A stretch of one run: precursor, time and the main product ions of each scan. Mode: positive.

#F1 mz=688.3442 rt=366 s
mz,intensity
335.1487,100
183.1477,63
211.1426,57
363.1426,50
326.2057,24
268.0697,21
336.1504,21
460.1968,15
364.1465,13
184.1513,11

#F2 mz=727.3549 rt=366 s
mz,intensity
374.1596,100
402.1522,53
211.1421,47
183.1474,44
326.2048,31
375.1641,27
499.2105,15
403.1552,12
212.1453,11
229.1533,9

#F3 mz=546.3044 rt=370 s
mz,intensity
119.0841,100
135.0802,61
132.0983,22
120.0860,20
281.1328,14
133.0652,14
108.0875,11
129.0560,8
126.0649,8
437.1828,8

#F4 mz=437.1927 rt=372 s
mz,intensity
437.1932,100
280.1430,11
185.0732,8
120.0807,7
354.1359,5
255.0682,5
154.0835,5
201.1291,4
304.1135,4
211.1353,4

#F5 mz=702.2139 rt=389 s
mz,intensity
355.0682,100
223.0617,47
299.0604,40
356.0689,38
359.0246,36
285.0082,26
225.0409,22
371.1000,19
429.0886,18
281.0540,17

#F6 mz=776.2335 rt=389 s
mz,intensity
355.0690,100
371.0992,42
299.0610,40
429.0907,27
223.0606,27
359.0271,26
281.0510,23
357.0695,20
341.0165,19
285.0087,18

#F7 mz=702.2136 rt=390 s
mz,intensity
355.0678,100
299.0605,43
223.0620,41
359.0280,35
356.0699,28
285.0106,23
341.0140,22
371.1010,22
281.0494,20
225.0436,19

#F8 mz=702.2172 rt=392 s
mz,intensity
355.0667,100
359.0279,55
223.0636,45
299.0579,42
356.0707,41
285.0050,32
341.0152,32
357.0693,30
281.0521,22
371.1013,19

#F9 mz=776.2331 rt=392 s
mz,intensity
355.0688,100
299.0596,56
359.0293,39
356.0718,30
223.0626,28
371.0993,28
285.0070,22
357.0685,21
341.0141,18
372.0998,17

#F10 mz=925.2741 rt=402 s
mz,intensity
355.0692,100
356.0674,44
371.0996,43
429.0910,38
359.0256,32
299.0595,32
285.0093,28
223.0610,21
357.0663,17
341.0192,17

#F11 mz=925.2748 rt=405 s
mz,intensity
355.0674,100
371.0949,53
429.0895,38
356.0696,35
359.0242,31
299.0594,29
430.0890,23
223.0619,20
341.0144,20
281.0500,18

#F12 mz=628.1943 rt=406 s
mz,intensity
355.0692,100
299.0604,36
223.0616,33
356.0688,28
225.0399,25
285.0099,23
371.0977,22
357.0673,17
359.0269,17
281.0512,14

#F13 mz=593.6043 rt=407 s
mz,intensity
310.3086,100
311.3096,32
327.3387,20
309.3207,13
299.0559,8
355.0681,8
149.0441,7
282.2863,7
167.0549,7
266.9991,6

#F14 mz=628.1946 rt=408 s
mz,intensity
355.0690,100
223.0609,49
299.0598,45
285.0088,40
225.0410,24
356.0692,20
281.0516,20
359.0284,19
266.9992,18
371.1025,17

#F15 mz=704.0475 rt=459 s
mz,intensity
644.0138,100
645.0200,17
602.0116,10
129.0957,9
295.8706,8
443.9705,7
232.1323,6
429.9238,6
141.0983,6
306.9165,5

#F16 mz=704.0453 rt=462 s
mz,intensity
644.0072,100
645.0079,29
557.8686,6
364.9754,6
549.9654,6
460.8748,6
540.0217,5
473.0220,5
598.9944,5
382.1958,5

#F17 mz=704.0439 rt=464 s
mz,intensity
644.0107,100
644.9994,10
685.9828,7
602.0396,6
643.8278,5
172.0676,5
175.1169,5
214.1145,5
385.1075,5
643.9277,5

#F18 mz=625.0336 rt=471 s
mz,intensity
622.0286,100
623.0313,28
540.0073,13
477.9888,5
558.0163,4

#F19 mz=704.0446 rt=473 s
mz,intensity
644.0136,100
645.0165,17
602.0338,16
643.9581,10
667.1169,8
84.0783,8
573.8145,6
582.0267,6
440.0510,6
371.9676,6

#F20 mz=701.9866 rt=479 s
mz,intensity
644.0079,100
645.0068,11
602.0134,7
698.7354,6
501.9901,6
460.8130,6
203.1204,6
396.8135,6
516.9082,6
643.9426,5

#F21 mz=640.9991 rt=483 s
mz,intensity
602.0303,100
339.0919,44
379.8847,38
403.8929,36
619.9683,32
598.8967,31
123.0638,29

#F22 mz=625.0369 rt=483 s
mz,intensity
622.0294,100
623.0331,27
540.0057,13
477.9895,5
558.0167,4

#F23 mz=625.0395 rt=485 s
mz,intensity
622.0294,100
623.0319,29
540.0058,12
477.9901,4

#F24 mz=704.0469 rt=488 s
mz,intensity
644.0123,100
645.0132,21
601.9971,7
129.0917,5
82.9380,5
327.2061,5
657.9136,5
582.0203,5
140.0561,5
498.0489,4

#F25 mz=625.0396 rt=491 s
mz,intensity
622.0300,100
623.0325,29
540.0076,13
477.9880,5

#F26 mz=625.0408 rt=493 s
mz,intensity
622.0281,100
623.0318,30
540.0048,12

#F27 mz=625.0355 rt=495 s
mz,intensity
622.0289,100
623.0314,29
540.0064,11
477.9906,5
558.0132,4

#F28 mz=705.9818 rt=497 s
mz,intensity
644.0151,100
705.9808,15
645.0161,12
602.0157,9
685.9177,5
645.5825,5
387.0419,4
605.9190,4
427.1796,4
582.0135,4

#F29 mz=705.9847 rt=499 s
mz,intensity
644.0071,100
645.0128,19
705.9881,16
622.0283,15
602.0326,11
455.7385,9
618.4576,8
369.0332,7
84.9101,7
341.9068,6

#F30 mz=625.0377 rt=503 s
mz,intensity
622.0280,100
623.0316,30
540.0053,14
558.0167,7
477.9879,6
475.9915,5
393.9683,5
455.9877,4

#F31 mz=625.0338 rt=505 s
mz,intensity
622.0292,100
623.0319,28
540.0057,12
558.0154,4
477.9887,4

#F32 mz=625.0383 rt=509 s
mz,intensity
622.0282,100
623.0314,30
540.0036,12
477.9886,5

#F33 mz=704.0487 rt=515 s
mz,intensity
644.0118,100
645.0166,31
84.0775,8
582.0608,8
481.7210,8
327.9990,8
436.9711,7
602.0087,7
640.9614,7
644.9517,7

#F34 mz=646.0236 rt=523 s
mz,intensity
644.0057,100
643.9430,10
216.0060,7
319.1004,6
334.8823,6
394.8704,5
204.8857,5
469.4396,5

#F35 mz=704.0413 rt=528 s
mz,intensity
644.0074,100
645.0107,12
86.0963,8
84.0786,6
602.0412,6
380.8808,5
326.1552,5
512.7034,4
362.0468,4
376.1271,4

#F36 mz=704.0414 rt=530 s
mz,intensity
644.0094,100
645.0221,16
602.0364,8
342.9883,7
600.5452,6
468.2339,6
639.9338,6
422.8333,6
646.0106,6
357.8670,6

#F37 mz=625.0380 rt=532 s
mz,intensity
622.0269,100
623.0299,31
540.0038,13
477.9883,5
558.0156,4

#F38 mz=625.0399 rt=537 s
mz,intensity
622.0267,100
623.0306,29
540.0034,12
477.9893,4

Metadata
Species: Staphylococcus aureus
MS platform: impact
Method: positive polarity, MS2
Strain: LAC
Time: 3.5 h
Medium: CA-MHB
Title: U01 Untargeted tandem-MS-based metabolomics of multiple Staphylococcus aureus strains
